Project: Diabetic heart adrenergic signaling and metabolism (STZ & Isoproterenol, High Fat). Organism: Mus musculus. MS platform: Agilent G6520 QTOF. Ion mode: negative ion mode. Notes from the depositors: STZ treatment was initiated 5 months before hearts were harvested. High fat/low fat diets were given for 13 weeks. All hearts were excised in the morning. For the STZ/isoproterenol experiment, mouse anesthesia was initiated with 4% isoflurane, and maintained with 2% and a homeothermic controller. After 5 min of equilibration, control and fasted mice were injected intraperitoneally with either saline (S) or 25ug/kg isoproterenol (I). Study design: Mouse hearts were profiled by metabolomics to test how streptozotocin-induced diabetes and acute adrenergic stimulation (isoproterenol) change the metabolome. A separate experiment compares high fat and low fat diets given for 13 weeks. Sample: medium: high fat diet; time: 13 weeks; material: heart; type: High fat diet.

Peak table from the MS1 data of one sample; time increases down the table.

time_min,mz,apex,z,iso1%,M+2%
26.26,176.035,8.6e2,-,-,-
26.29,259.906,1.6e3,-,-,-
26.29,138.930,9.7e2,-,-,-
26.35,335.885,1.5e3,-,-,-
26.35,314.887,1.1e3,-,-,-
26.37,311.890,9.9e2,-,-,-
26.39,364.871,2.1e3,-,-,-
26.39,338.880,1.1e3,-,-,-
26.40,380.887,9.0e2,-,-,-
26.44,311.893,9.6e2,-,-,-
26.47,366.871,9.6e2,-,-,-
26.52,290.891,8.7e2,-,-,-
26.54,233.911,4.6e3,-,-,-
26.54,432.243,1.3e3,-,-,-
26.54,664.301,8.6e2,-,-,-
26.54,332.841,8.5e2,-,-,-
26.55,489.257,1.3e3,-,-,-
26.55,416.248,1.2e3,-,-,-
26.55,268.887,1.0e3,-,-,-
26.55,729.343,8.3e2,-,-,-
26.57,196.892,1.8e3,-,-,-
26.57,635.327,1.2e3,-,-,-
26.57,515.263,9.4e2,-,-,-
26.57,366.869,9.3e2,-,-,-
26.57,681.330,8.7e2,-,-,-
26.59,447.251,1.5e3,-,-,-
26.59,663.328,9.8e2,-,-,-
26.59,488.255,9.7e2,-,-,-
26.60,287.896,1.6e3,-,-,-
26.60,459.282,1.0e3,-,-,-
26.62,682.330,1.1e3,-,-,-
26.62,463.246,8.6e2,-,-,-
26.64,210.918,2.7e3,-,-,-
26.64,661.341,1.4e3,-,-,-
26.64,664.314,1.1e3,-,-,-
26.64,501.243,1.1e3,-,-,-
26.64,740.337,9.2e2,1,69,-
26.64,689.337,8.9e2,-,-,-
26.65,259.906,1.3e3,-,-,-
26.65,673.333,1.3e3,-,-,-
26.65,701.348,1.1e3,1,47,-
26.65,475.282,1.1e3,-,-,-
26.65,697.321,1.0e3,1,68,-
26.65,675.330,8.4e2,-,-,-
26.65,671.317,8.3e2,-,-,-
26.67,661.335,1.1e3,-,-,-
26.69,447.255,1.7e3,-,-,-
26.69,601.299,1.3e3,1,39,-
26.69,503.253,1.2e3,-,-,-
26.69,727.334,1.1e3,1,63,-
26.70,288.894,4.1e3,-,-,-
26.70,489.263,1.4e3,-,-,-
26.70,753.347,1.2e3,-,-,-
26.70,755.366,1.0e3,-,-,-
26.70,501.249,9.2e2,-,-,-
26.70,247.030,8.9e2,-,-,-
26.72,433.275,3.8e3,1,32,-
26.72,257.912,1.5e3,-,-,-
26.72,617.324,1.4e3,-,-,-
26.74,461.256,2.1e3,-,-,-
26.74,643.334,1.1e3,-,-,-
26.74,463.253,1.1e3,-,-,-
26.74,174.048,9.2e2,-,-,-
26.75,194.896,2.6e3,-,-,-
26.75,607.353,1.6e3,-,-,-
26.75,242.162,1.2e3,-,-,-
26.77,487.262,2.1e3,1,40,-
26.77,539.234,1.4e3,1,42,-
26.79,407.260,2.3e3,-,-,-
26.79,473.260,1.1e3,-,-,-
26.79,637.312,1.1e3,-,-,-
26.79,440.850,9.7e2,-,-,-
26.80,609.280,2.1e3,-,-,-
26.80,309.085,1.3e3,-,-,-
26.80,330.900,1.1e3,-,-,-
26.80,390.235,9.4e2,-,-,-
26.82,157.112,2.2e3,-,-,-
26.82,449.269,1.5e3,-,-,-
26.82,581.340,1.4e3,1,42,-
26.84,965.958,1.1e3,-,-,-
26.84,435.259,1.0e3,-,-,-
26.84,501.241,9.0e2,-,-,-
26.84,462.258,8.5e2,-,-,-
26.85,134.885,1.1e3,-,-,-
26.85,383.047,9.8e2,-,-,-
26.87,679.191,1.9e3,1,45,54
26.87,393.011,1.0e3,-,-,-
26.87,286.088,8.4e2,-,-,-
26.87,428.987,8.3e2,-,-,-
26.89,402.994,1.2e3,-,-,-
26.89,475.279,9.5e2,-,-,-
26.89,230.972,9.0e2,-,-,-
26.90,509.114,1.0e3,-,-,-
26.90,309.083,9.2e2,-,-,-
26.92,171.126,2.5e3,-,-,-
26.94,563.231,4.7e3,1,40,-
26.94,280.966,1.4e3,-,-,-
26.95,399.033,2.8e3,1,36,61
26.95,1107.388,1.3e3,-,-,-
26.97,611.288,4.3e3,1,24,15
